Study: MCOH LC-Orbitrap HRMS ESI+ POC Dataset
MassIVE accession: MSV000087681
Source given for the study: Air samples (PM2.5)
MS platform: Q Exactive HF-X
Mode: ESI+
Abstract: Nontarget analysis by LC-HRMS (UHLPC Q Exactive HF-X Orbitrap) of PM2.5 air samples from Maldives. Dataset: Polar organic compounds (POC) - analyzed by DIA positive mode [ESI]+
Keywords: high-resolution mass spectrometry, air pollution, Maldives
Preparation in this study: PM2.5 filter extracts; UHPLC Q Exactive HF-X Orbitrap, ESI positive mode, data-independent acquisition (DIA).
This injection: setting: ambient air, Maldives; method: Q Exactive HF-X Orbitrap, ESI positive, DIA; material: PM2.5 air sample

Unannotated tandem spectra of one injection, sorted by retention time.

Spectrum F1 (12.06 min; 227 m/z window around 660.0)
strong (>30%): 100.116 182.154 210.149
medium (5-30%): 55.055 83.093 100.079 101.118 111.044 128.071 139.087 140.071 183.158 209.165 226.192
weak (<5%): 82.073 110.060 112.076 117.139 126.091 127.087 211.153 227.176

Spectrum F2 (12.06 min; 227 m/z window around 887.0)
strong (>30%): 73.029 87.050 89.066 100.116 112.896 123.092 128.954 133.086 149.071 164.921 209.165 210.149
medium (5-30%): 81.077 91.060 95.090 96.925 101.062 107.087 111.044 155.071 180.895 679.513

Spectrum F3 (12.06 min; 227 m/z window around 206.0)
strong (>30%): 100.116
medium (5-30%): 53.039 55.055 57.070 59.061 65.039 67.054 69.070 73.047 79.059 81.077 83.093 91.060 93.074 95.054 95.090 101.118 105.071 107.087 115.054
weak (<5%): 51.023 109.101

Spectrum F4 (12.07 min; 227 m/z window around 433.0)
strong (>30%): 55.055 100.116
medium (5-30%): 57.070 67.054 81.077 82.073 83.057 83.093 91.060 98.100 100.079 101.118 110.060 111.044 182.154 210.149 213.178 227.176 343.307
weak (<5%): 59.061 209.165 337.213

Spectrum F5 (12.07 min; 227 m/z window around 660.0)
strong (>30%): 100.116 182.154 210.149
medium (5-30%): 55.055 83.093 100.079 101.118 111.044 128.071 139.087 140.071 183.158 209.165 226.192
weak (<5%): 82.073 110.060 112.076 126.091 127.087 192.139 211.153 227.176

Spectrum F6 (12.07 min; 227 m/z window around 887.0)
strong (>30%): 87.050 89.066 96.925 100.116 112.896 123.092 128.954 133.086 149.071 155.071 164.921 209.165 210.149
medium (5-30%): 73.029 91.060 93.074 95.090 97.068 101.062 107.087 111.044 180.895

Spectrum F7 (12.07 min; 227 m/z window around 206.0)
strong (>30%): 100.116
medium (5-30%): 53.039 55.055 57.070 59.061 65.039 67.054 69.070 79.059 81.077 83.093 91.060 93.074 95.054 95.090 101.118 105.071 107.087 115.054
weak (<5%): 61.011 97.105 128.062

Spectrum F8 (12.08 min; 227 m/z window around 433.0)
strong (>30%): 55.055 100.116
medium (5-30%): 57.070 59.061 67.054 82.073 83.057 83.093 91.060 98.100 100.079 101.118 111.044 182.154 209.165 210.149 213.178 227.176 242.175 337.213 343.307 369.239

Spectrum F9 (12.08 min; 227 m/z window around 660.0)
strong (>30%): 100.116 182.154 210.149
medium (5-30%): 55.055 83.093 100.079 101.118 111.044 128.071 139.087 140.071 183.158 209.165 226.192
weak (<5%): 59.049 82.073 110.060 112.076 126.091 127.087 211.153 227.176

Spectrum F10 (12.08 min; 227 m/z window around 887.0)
strong (>30%): 87.050 89.066 91.060 96.925 100.116 112.896 123.092 128.954 149.071 155.071 164.921 209.165 210.149
medium (5-30%): 73.029 80.955 81.077 95.090 97.068 99.048 101.062 133.086 180.895

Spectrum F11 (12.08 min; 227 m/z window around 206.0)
strong (>30%): 100.116
medium (5-30%): 55.055 57.070 59.061 61.011 65.039 67.054 73.047 75.028 79.059 81.077 83.093 91.060 93.041 93.074 95.054 95.090 101.118 105.071 107.087 151.024 169.035

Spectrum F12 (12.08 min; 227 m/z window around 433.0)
strong (>30%): 55.055 100.116
medium (5-30%): 57.070 59.061 82.073 83.057 83.093 91.059 100.079 101.118 111.044 182.154 210.149 213.178 227.176 343.307
weak (<5%): 67.054 81.077 98.100 209.165 228.160 242.175
